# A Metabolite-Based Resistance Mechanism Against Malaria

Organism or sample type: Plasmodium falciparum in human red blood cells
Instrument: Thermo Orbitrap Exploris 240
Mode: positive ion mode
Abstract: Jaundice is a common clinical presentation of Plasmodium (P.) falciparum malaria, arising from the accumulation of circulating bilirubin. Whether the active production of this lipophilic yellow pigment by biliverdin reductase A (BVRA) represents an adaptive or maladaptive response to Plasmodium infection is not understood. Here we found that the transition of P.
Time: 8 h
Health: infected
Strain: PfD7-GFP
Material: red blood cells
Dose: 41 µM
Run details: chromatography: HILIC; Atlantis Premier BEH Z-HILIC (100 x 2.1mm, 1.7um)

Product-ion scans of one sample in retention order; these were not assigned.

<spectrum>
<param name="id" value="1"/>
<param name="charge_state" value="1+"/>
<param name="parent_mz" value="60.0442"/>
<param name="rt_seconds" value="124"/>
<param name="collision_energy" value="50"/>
<peakList>
  <pt mz="43.018" ab="360"/>
  <pt mz="60.044" ab="999"/>
</peakList>
</spectrum>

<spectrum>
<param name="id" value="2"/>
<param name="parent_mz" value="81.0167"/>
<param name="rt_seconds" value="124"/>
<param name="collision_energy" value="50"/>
<peakList>
  <pt mz="63.006" ab="102"/>
  <pt mz="64.014" ab="28"/>
  <pt mz="65.993" ab="206"/>
  <pt mz="81.017" ab="999"/>
</peakList>
</spectrum>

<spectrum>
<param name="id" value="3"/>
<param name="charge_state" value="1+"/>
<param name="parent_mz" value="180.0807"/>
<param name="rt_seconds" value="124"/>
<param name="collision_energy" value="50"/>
<peakList>
  <pt mz="53.070" ab="269"/>
  <pt mz="54.040" ab="246"/>
  <pt mz="55.054" ab="608"/>
  <pt mz="55.965" ab="288"/>
  <pt mz="61.002" ab="355"/>
  <pt mz="73.078" ab="954"/>
  <pt mz="87.026" ab="999"/>
  <pt mz="90.000" ab="311"/>
  <pt mz="101.904" ab="251"/>
  <pt mz="162.058" ab="480"/>
  <pt mz="180.081" ab="575"/>
</peakList>
</spectrum>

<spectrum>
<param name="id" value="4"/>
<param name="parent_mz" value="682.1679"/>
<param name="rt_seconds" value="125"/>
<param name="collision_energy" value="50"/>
<peakList>
  <pt mz="87.839" ab="859"/>
  <pt mz="117.458" ab="959"/>
  <pt mz="142.051" ab="797"/>
  <pt mz="181.573" ab="832"/>
  <pt mz="192.127" ab="902"/>
  <pt mz="281.530" ab="888"/>
  <pt mz="519.138" ab="999"/>
</peakList>
</spectrum>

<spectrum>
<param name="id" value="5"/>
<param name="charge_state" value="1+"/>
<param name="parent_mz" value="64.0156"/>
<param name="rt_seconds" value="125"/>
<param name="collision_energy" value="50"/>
<peakList>
  <pt mz="41.181" ab="710"/>
  <pt mz="62.149" ab="999"/>
</peakList>
</spectrum>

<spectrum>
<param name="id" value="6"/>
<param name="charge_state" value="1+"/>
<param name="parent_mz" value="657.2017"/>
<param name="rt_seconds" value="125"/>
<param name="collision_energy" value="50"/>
<peakList>
  <pt mz="87.629" ab="839"/>
  <pt mz="155.533" ab="820"/>
  <pt mz="616.162" ab="999"/>
</peakList>
</spectrum>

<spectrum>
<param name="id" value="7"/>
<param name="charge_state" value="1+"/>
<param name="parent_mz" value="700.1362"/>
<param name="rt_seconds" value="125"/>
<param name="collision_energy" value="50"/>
<peakList>
  <pt mz="103.943" ab="497"/>
  <pt mz="103.993" ab="538"/>
  <pt mz="243.873" ab="486"/>
  <pt mz="361.863" ab="559"/>
  <pt mz="610.135" ab="999"/>
</peakList>
</spectrum>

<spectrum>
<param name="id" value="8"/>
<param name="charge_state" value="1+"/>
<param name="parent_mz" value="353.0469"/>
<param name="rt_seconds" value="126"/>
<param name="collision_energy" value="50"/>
<peakList>
  <pt mz="208.267" ab="112"/>
  <pt mz="271.077" ab="360"/>
  <pt mz="325.820" ab="118"/>
  <pt mz="353.047" ab="999"/>
</peakList>
</spectrum>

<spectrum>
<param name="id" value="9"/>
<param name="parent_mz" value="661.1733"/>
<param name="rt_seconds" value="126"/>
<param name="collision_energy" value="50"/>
<peakList>
  <pt mz="113.026" ab="167"/>
  <pt mz="214.083" ab="150"/>
  <pt mz="230.879" ab="174"/>
  <pt mz="259.229" ab="169"/>
  <pt mz="483.129" ab="289"/>
  <pt mz="484.142" ab="157"/>
  <pt mz="485.140" ab="490"/>
  <pt mz="497.138" ab="276"/>
  <pt mz="498.149" ab="999"/>
  <pt mz="544.156" ab="462"/>
  <pt mz="557.164" ab="644"/>
  <pt mz="558.167" ab="197"/>
  <pt mz="571.181" ab="216"/>
  <pt mz="616.177" ab="431"/>
</peakList>
</spectrum>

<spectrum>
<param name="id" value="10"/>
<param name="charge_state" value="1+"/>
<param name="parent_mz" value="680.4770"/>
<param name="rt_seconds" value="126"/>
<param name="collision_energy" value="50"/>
<peakList>
  <pt mz="90.826" ab="990"/>
  <pt mz="102.888" ab="913"/>
  <pt mz="368.302" ab="890"/>
  <pt mz="590.930" ab="999"/>
</peakList>
</spectrum>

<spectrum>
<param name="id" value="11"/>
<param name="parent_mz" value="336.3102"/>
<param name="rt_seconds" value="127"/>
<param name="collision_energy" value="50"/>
<peakList>
  <pt mz="50.312" ab="782"/>
  <pt mz="68.124" ab="741"/>
  <pt mz="81.972" ab="789"/>
  <pt mz="121.196" ab="999"/>
  <pt mz="234.652" ab="837"/>
</peakList>
</spectrum>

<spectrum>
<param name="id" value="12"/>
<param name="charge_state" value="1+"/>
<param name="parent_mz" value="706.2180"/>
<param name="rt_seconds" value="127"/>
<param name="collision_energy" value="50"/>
<peakList>
  <pt mz="134.878" ab="569"/>
  <pt mz="227.187" ab="525"/>
  <pt mz="558.161" ab="726"/>
  <pt mz="617.176" ab="999"/>
</peakList>
</spectrum>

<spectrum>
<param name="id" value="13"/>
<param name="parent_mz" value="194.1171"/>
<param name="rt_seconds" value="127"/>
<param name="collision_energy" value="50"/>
<peakList>
  <pt mz="58.065" ab="389"/>
  <pt mz="107.049" ab="400"/>
  <pt mz="117.095" ab="218"/>
  <pt mz="135.044" ab="999"/>
  <pt mz="194.118" ab="612"/>
</peakList>
</spectrum>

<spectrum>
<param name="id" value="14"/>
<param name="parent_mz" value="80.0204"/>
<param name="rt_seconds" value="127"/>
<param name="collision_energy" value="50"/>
<peakList>
  <pt mz="62.010" ab="431"/>
  <pt mz="62.014" ab="525"/>
  <pt mz="63.998" ab="771"/>
  <pt mz="64.997" ab="701"/>
  <pt mz="65.001" ab="561"/>
  <pt mz="80.020" ab="999"/>
</peakList>
</spectrum>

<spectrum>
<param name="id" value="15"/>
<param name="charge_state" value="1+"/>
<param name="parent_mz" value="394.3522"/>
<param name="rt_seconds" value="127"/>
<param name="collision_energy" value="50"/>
<peakList>
  <pt mz="53.317" ab="691"/>
  <pt mz="61.182" ab="684"/>
  <pt mz="63.750" ab="735"/>
  <pt mz="89.060" ab="999"/>
  <pt mz="116.202" ab="660"/>
  <pt mz="126.544" ab="647"/>
  <pt mz="153.729" ab="829"/>
  <pt mz="215.491" ab="660"/>
</peakList>
</spectrum>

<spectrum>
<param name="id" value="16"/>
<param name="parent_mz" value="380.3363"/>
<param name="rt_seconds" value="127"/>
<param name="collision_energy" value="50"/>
<peakList>
  <pt mz="50.069" ab="968"/>
  <pt mz="88.012" ab="949"/>
  <pt mz="89.076" ab="966"/>
  <pt mz="178.210" ab="999"/>
</peakList>
</spectrum>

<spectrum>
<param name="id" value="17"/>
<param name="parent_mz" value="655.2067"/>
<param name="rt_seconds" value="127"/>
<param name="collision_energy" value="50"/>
<peakList>
  <pt mz="79.374" ab="874"/>
  <pt mz="86.336" ab="999"/>
  <pt mz="88.319" ab="827"/>
  <pt mz="101.486" ab="992"/>
  <pt mz="117.350" ab="905"/>
  <pt mz="242.434" ab="866"/>
  <pt mz="525.530" ab="939"/>
</peakList>
</spectrum>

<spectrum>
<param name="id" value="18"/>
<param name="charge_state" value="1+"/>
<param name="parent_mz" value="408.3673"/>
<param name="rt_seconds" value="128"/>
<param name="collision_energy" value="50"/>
<peakList>
  <pt mz="51.774" ab="784"/>
  <pt mz="71.424" ab="776"/>
  <pt mz="83.562" ab="890"/>
  <pt mz="87.120" ab="801"/>
  <pt mz="89.059" ab="915"/>
  <pt mz="91.855" ab="832"/>
  <pt mz="188.730" ab="999"/>
  <pt mz="295.089" ab="906"/>
</peakList>
</spectrum>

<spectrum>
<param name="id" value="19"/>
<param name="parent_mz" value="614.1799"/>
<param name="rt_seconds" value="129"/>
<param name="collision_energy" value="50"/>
<peakList>
  <pt mz="466.109" ab="43"/>
  <pt mz="479.116" ab="26"/>
  <pt mz="480.122" ab="62"/>
  <pt mz="481.131" ab="125"/>
  <pt mz="494.138" ab="30"/>
  <pt mz="495.146" ab="392"/>
  <pt mz="496.154" ab="644"/>
  <pt mz="555.167" ab="628"/>
  <pt mz="614.180" ab="999"/>
</peakList>
</spectrum>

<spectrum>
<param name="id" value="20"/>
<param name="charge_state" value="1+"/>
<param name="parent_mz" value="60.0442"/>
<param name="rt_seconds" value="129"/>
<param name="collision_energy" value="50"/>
<peakList>
  <pt mz="43.018" ab="363"/>
  <pt mz="60.044" ab="999"/>
</peakList>
</spectrum>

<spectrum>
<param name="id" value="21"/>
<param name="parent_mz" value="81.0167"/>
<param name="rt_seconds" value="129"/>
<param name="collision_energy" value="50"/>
<peakList>
  <pt mz="42.034" ab="24"/>
  <pt mz="63.006" ab="85"/>
  <pt mz="64.014" ab="24"/>
  <pt mz="65.993" ab="212"/>
  <pt mz="81.017" ab="999"/>
</peakList>
</spectrum>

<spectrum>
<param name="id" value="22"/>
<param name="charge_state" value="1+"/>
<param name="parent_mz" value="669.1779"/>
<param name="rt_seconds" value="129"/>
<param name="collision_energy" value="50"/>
<peakList>
  <pt mz="142.816" ab="321"/>
  <pt mz="244.812" ab="322"/>
  <pt mz="498.146" ab="697"/>
  <pt mz="500.304" ab="329"/>
  <pt mz="557.164" ab="472"/>
  <pt mz="616.176" ab="999"/>
</peakList>
</spectrum>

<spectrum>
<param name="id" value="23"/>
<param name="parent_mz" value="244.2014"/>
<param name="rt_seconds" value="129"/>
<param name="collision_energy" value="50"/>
<peakList>
  <pt mz="59.277" ab="165"/>
  <pt mz="66.807" ab="172"/>
  <pt mz="71.432" ab="183"/>
  <pt mz="72.044" ab="353"/>
  <pt mz="77.504" ab="174"/>
  <pt mz="85.028" ab="907"/>
  <pt mz="100.076" ab="999"/>
  <pt mz="103.181" ab="180"/>
  <pt mz="114.562" ab="183"/>
</peakList>
</spectrum>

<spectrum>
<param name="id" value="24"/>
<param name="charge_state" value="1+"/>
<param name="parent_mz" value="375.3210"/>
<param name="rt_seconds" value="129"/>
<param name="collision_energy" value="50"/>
<peakList>
  <pt mz="60.999" ab="821"/>
  <pt mz="64.656" ab="999"/>
  <pt mz="76.061" ab="906"/>
  <pt mz="101.456" ab="850"/>
  <pt mz="204.194" ab="859"/>
  <pt mz="276.568" ab="843"/>
</peakList>
</spectrum>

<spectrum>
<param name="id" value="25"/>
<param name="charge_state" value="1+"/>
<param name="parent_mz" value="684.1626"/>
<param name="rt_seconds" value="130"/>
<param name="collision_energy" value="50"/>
<peakList>
  <pt mz="205.948" ab="77"/>
  <pt mz="277.073" ab="95"/>
  <pt mz="318.053" ab="89"/>
  <pt mz="359.790" ab="82"/>
  <pt mz="453.167" ab="84"/>
  <pt mz="498.150" ab="252"/>
  <pt mz="521.139" ab="999"/>
  <pt mz="550.182" ab="101"/>
  <pt mz="594.167" ab="606"/>
  <pt mz="612.184" ab="175"/>
  <pt mz="638.164" ab="240"/>
  <pt mz="656.167" ab="162"/>
</peakList>
</spectrum>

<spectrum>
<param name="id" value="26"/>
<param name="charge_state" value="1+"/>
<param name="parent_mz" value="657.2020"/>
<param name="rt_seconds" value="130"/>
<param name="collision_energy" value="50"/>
<peakList>
  <pt mz="69.593" ab="996"/>
  <pt mz="75.107" ab="840"/>
  <pt mz="105.187" ab="999"/>
  <pt mz="124.728" ab="860"/>
  <pt mz="153.795" ab="808"/>
  <pt mz="161.418" ab="840"/>
  <pt mz="256.602" ab="975"/>
  <pt mz="344.644" ab="989"/>
  <pt mz="529.965" ab="808"/>
</peakList>
</spectrum>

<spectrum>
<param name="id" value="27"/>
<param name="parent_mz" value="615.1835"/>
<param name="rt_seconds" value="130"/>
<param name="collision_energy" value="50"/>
<peakList>
  <pt mz="467.111" ab="42"/>
  <pt mz="480.118" ab="34"/>
  <pt mz="481.123" ab="118"/>
  <pt mz="482.129" ab="142"/>
  <pt mz="483.131" ab="56"/>
  <pt mz="495.140" ab="107"/>
  <pt mz="496.150" ab="504"/>
  <pt mz="497.155" ab="791"/>
  <pt mz="498.149" ab="216"/>
  <pt mz="555.163" ab="54"/>
  <pt mz="556.171" ab="747"/>
  <pt mz="557.163" ab="203"/>
  <pt mz="615.183" ab="999"/>
</peakList>
</spectrum>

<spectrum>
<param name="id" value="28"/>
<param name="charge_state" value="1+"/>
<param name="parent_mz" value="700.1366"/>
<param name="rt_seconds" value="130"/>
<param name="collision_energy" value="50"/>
<peakList>
  <pt mz="166.927" ab="999"/>
  <pt mz="200.333" ab="909"/>
</peakList>
</spectrum>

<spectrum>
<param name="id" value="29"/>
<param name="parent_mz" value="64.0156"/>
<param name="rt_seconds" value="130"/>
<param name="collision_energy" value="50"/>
<peakList>
  <pt mz="54.320" ab="999"/>
</peakList>
</spectrum>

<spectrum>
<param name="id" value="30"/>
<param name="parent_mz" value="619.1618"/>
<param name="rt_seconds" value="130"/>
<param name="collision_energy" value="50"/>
<peakList>
  <pt mz="97.068" ab="60"/>
  <pt mz="159.040" ab="58"/>
  <pt mz="471.111" ab="69"/>
  <pt mz="484.126" ab="99"/>
  <pt mz="485.127" ab="224"/>
  <pt mz="486.130" ab="159"/>
  <pt mz="498.145" ab="249"/>
  <pt mz="499.147" ab="539"/>
  <pt mz="500.149" ab="729"/>
  <pt mz="501.153" ab="872"/>
  <pt mz="558.167" ab="112"/>
  <pt mz="559.169" ab="167"/>
  <pt mz="560.170" ab="999"/>
</peakList>
</spectrum>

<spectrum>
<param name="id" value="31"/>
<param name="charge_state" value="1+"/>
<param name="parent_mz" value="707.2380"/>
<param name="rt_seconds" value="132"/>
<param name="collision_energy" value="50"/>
<peakList>
  <pt mz="81.028" ab="941"/>
  <pt mz="134.828" ab="949"/>
  <pt mz="463.693" ab="999"/>
  <pt mz="648.837" ab="930"/>
</peakList>
</spectrum>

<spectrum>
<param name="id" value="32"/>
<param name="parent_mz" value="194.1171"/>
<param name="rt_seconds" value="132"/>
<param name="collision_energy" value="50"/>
<peakList>
  <pt mz="58.065" ab="178"/>
  <pt mz="135.044" ab="999"/>
  <pt mz="148.845" ab="204"/>
  <pt mz="194.118" ab="768"/>
</peakList>
</spectrum>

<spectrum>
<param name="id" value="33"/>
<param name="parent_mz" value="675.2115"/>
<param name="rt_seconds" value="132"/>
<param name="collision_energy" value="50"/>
<peakList>
  <pt mz="462.635" ab="740"/>
  <pt mz="498.148" ab="856"/>
  <pt mz="617.181" ab="999"/>
  <pt mz="627.620" ab="737"/>
</peakList>
</spectrum>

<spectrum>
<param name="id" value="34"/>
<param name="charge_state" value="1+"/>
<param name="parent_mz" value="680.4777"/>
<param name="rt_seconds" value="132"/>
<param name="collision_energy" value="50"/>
<peakList>
  <pt mz="97.291" ab="999"/>
  <pt mz="120.594" ab="982"/>
  <pt mz="492.994" ab="937"/>
</peakList>
</spectrum>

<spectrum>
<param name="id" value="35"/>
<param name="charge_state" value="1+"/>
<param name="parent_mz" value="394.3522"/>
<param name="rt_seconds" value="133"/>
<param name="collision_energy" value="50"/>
<peakList>
  <pt mz="58.901" ab="632"/>
  <pt mz="137.998" ab="679"/>
  <pt mz="263.271" ab="695"/>
  <pt mz="323.255" ab="978"/>
  <pt mz="394.347" ab="999"/>
</peakList>
</spectrum>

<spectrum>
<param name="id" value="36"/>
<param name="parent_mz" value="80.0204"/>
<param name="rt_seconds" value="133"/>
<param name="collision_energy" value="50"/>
<peakList>
  <pt mz="62.014" ab="715"/>
  <pt mz="63.998" ab="918"/>
  <pt mz="64.997" ab="459"/>
  <pt mz="65.001" ab="560"/>
  <pt mz="80.020" ab="999"/>
</peakList>
</spectrum>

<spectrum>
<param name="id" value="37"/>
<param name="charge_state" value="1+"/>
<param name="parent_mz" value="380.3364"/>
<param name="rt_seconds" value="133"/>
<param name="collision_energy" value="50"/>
<peakList>
  <pt mz="72.385" ab="827"/>
  <pt mz="160.083" ab="946"/>
  <pt mz="173.846" ab="999"/>
</peakList>
</spectrum>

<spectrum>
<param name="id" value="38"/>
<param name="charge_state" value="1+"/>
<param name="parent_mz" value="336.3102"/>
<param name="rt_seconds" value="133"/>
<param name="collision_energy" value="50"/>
<peakList>
  <pt mz="50.316" ab="926"/>
  <pt mz="322.532" ab="999"/>
</peakList>
</spectrum>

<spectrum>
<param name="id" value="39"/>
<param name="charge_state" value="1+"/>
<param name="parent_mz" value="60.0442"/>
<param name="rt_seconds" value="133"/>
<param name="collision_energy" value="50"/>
<peakList>
  <pt mz="43.018" ab="356"/>
  <pt mz="60.044" ab="999"/>
</peakList>
</spectrum>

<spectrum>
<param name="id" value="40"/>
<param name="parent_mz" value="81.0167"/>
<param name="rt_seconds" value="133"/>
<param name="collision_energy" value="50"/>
<peakList>
  <pt mz="42.034" ab="45"/>
  <pt mz="63.006" ab="82"/>
  <pt mz="64.014" ab="38"/>
  <pt mz="65.993" ab="186"/>
  <pt mz="81.017" ab="999"/>
</peakList>
</spectrum>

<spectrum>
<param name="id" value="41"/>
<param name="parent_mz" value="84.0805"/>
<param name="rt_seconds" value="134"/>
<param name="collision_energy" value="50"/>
<peakList>
  <pt mz="42.034" ab="999"/>
</peakList>
</spectrum>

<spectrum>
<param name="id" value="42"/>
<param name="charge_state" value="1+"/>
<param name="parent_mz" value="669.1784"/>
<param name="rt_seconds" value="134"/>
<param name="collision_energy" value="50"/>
<peakList>
  <pt mz="80.033" ab="522"/>
  <pt mz="108.104" ab="582"/>
  <pt mz="258.189" ab="584"/>
  <pt mz="497.142" ab="985"/>
  <pt mz="498.150" ab="726"/>
  <pt mz="557.166" ab="982"/>
  <pt mz="616.174" ab="999"/>
</peakList>
</spectrum>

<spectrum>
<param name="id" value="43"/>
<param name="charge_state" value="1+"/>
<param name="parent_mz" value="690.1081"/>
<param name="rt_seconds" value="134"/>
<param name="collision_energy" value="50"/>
<peakList>
  <pt mz="73.010" ab="381"/>
  <pt mz="498.150" ab="698"/>
  <pt mz="557.165" ab="769"/>
  <pt mz="616.182" ab="999"/>
</peakList>
</spectrum>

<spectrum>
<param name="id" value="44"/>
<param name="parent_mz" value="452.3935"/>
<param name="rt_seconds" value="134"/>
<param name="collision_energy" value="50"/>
<peakList>
  <pt mz="59.408" ab="578"/>
  <pt mz="73.832" ab="547"/>
  <pt mz="89.060" ab="999"/>
  <pt mz="91.457" ab="579"/>
  <pt mz="122.802" ab="600"/>
  <pt mz="138.329" ab="577"/>
  <pt mz="418.990" ab="551"/>
</peakList>
</spectrum>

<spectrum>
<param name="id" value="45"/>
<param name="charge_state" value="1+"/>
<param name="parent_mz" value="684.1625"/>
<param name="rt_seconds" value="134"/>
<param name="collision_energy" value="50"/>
<peakList>
  <pt mz="200.034" ab="70"/>
  <pt mz="498.150" ab="148"/>
  <pt mz="521.139" ab="999"/>
  <pt mz="579.146" ab="136"/>
  <pt mz="591.430" ab="71"/>
  <pt mz="594.169" ab="571"/>
  <pt mz="612.180" ab="180"/>
  <pt mz="638.155" ab="110"/>
  <pt mz="656.170" ab="228"/>
</peakList>
</spectrum>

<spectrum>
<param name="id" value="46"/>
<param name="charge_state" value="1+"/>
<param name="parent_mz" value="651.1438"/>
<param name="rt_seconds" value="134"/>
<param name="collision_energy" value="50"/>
<peakList>
  <pt mz="481.113" ab="186"/>
  <pt mz="482.118" ab="367"/>
  <pt mz="483.127" ab="422"/>
  <pt mz="496.136" ab="127"/>
  <pt mz="497.142" ab="479"/>
  <pt mz="498.148" ab="496"/>
  <pt mz="541.132" ab="196"/>
  <pt mz="542.142" ab="263"/>
  <pt mz="557.162" ab="487"/>
  <pt mz="592.136" ab="173"/>
  <pt mz="600.146" ab="127"/>
  <pt mz="615.169" ab="999"/>
  <pt mz="616.179" ab="177"/>
  <pt mz="651.146" ab="254"/>
</peakList>
</spectrum>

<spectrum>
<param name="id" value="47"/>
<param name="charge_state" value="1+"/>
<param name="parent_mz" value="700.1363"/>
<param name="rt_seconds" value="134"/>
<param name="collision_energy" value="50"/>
<peakList>
  <pt mz="75.591" ab="767"/>
  <pt mz="84.862" ab="826"/>
  <pt mz="105.559" ab="999"/>
  <pt mz="147.159" ab="733"/>
  <pt mz="617.186" ab="796"/>
</peakList>
</spectrum>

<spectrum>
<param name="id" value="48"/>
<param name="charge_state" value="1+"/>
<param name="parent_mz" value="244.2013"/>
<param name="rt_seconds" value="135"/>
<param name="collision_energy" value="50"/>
<peakList>
  <pt mz="72.045" ab="284"/>
  <pt mz="85.028" ab="201"/>
  <pt mz="100.076" ab="999"/>
  <pt mz="176.980" ab="235"/>
  <pt mz="244.201" ab="230"/>
</peakList>
</spectrum>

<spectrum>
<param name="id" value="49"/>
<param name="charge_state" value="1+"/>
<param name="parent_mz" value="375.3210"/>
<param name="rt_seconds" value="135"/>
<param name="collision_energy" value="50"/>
<peakList>
  <pt mz="67.054" ab="798"/>
  <pt mz="95.095" ab="945"/>
  <pt mz="98.030" ab="799"/>
  <pt mz="99.971" ab="809"/>
  <pt mz="210.256" ab="999"/>
  <pt mz="220.958" ab="796"/>
  <pt mz="229.058" ab="864"/>
  <pt mz="230.944" ab="844"/>
  <pt mz="263.243" ab="987"/>
  <pt mz="269.720" ab="819"/>
  <pt mz="301.802" ab="947"/>
  <pt mz="331.041" ab="803"/>
  <pt mz="344.240" ab="859"/>
  <pt mz="361.930" ab="800"/>
</peakList>
</spectrum>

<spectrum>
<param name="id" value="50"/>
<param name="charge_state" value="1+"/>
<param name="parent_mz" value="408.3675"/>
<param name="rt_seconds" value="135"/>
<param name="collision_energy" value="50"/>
<peakList>
  <pt mz="83.265" ab="916"/>
  <pt mz="96.724" ab="923"/>
  <pt mz="174.984" ab="886"/>
  <pt mz="180.990" ab="812"/>
  <pt mz="243.006" ab="999"/>
</peakList>
</spectrum>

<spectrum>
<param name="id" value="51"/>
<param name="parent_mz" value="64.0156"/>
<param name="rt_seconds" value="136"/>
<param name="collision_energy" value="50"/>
<peakList>
  <pt mz="42.386" ab="878"/>
  <pt mz="49.088" ab="999"/>
  <pt mz="50.109" ab="883"/>
  <pt mz="51.276" ab="939"/>
</peakList>
</spectrum>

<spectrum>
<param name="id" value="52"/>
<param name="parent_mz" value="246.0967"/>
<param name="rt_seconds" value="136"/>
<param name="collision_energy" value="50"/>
<peakList>
  <pt mz="53.194" ab="999"/>
  <pt mz="102.058" ab="917"/>
  <pt mz="139.021" ab="858"/>
  <pt mz="217.572" ab="939"/>
  <pt mz="234.573" ab="950"/>
</peakList>
</spectrum>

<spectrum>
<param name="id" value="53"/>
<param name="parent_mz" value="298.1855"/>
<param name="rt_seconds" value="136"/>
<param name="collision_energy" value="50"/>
<peakList>
  <pt mz="83.912" ab="937"/>
  <pt mz="83.983" ab="849"/>
  <pt mz="102.843" ab="999"/>
  <pt mz="155.129" ab="806"/>
  <pt mz="155.364" ab="896"/>
  <pt mz="187.285" ab="939"/>
</peakList>
</spectrum>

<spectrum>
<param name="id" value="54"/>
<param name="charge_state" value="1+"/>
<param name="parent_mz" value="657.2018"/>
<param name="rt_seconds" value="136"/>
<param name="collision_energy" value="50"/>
<peakList>
  <pt mz="84.985" ab="999"/>
  <pt mz="336.280" ab="821"/>
</peakList>
</spectrum>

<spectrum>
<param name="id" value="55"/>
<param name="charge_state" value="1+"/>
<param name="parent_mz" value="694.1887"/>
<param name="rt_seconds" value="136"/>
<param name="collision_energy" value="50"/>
<peakList>
  <pt mz="345.389" ab="118"/>
  <pt mz="497.144" ab="329"/>
  <pt mz="498.150" ab="532"/>
  <pt mz="557.160" ab="703"/>
  <pt mz="616.177" ab="999"/>
</peakList>
</spectrum>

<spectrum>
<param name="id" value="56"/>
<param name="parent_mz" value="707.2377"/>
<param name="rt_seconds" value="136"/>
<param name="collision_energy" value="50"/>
<peakList>
  <pt mz="235.258" ab="777"/>
  <pt mz="438.373" ab="848"/>
  <pt mz="507.206" ab="774"/>
  <pt mz="617.175" ab="999"/>
  <pt mz="664.789" ab="848"/>
</peakList>
</spectrum>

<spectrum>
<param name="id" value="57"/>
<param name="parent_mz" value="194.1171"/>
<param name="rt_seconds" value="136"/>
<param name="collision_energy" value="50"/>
<peakList>
  <pt mz="52.060" ab="245"/>
  <pt mz="58.065" ab="540"/>
  <pt mz="107.049" ab="291"/>
  <pt mz="135.044" ab="999"/>
  <pt mz="194.117" ab="772"/>
</peakList>
</spectrum>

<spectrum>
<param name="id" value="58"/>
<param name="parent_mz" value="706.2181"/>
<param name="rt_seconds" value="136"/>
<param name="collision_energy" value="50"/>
<peakList>
  <pt mz="122.916" ab="339"/>
  <pt mz="281.054" ab="332"/>
  <pt mz="317.966" ab="306"/>
  <pt mz="497.142" ab="388"/>
  <pt mz="498.150" ab="427"/>
  <pt mz="557.158" ab="472"/>
  <pt mz="616.171" ab="999"/>
</peakList>
</spectrum>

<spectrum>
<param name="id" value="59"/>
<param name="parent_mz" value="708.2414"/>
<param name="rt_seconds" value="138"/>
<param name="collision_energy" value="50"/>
<peakList>
  <pt mz="149.083" ab="934"/>
  <pt mz="361.659" ab="911"/>
  <pt mz="383.141" ab="948"/>
  <pt mz="544.603" ab="999"/>
  <pt mz="561.394" ab="973"/>
</peakList>
</spectrum>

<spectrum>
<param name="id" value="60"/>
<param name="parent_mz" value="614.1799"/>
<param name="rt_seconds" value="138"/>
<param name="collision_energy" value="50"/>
<peakList>
  <pt mz="466.107" ab="43"/>
  <pt mz="480.121" ab="61"/>
  <pt mz="481.131" ab="109"/>
  <pt mz="494.138" ab="32"/>
  <pt mz="495.146" ab="407"/>
  <pt mz="496.154" ab="618"/>
  <pt mz="555.167" ab="666"/>
  <pt mz="614.180" ab="999"/>
</peakList>
</spectrum>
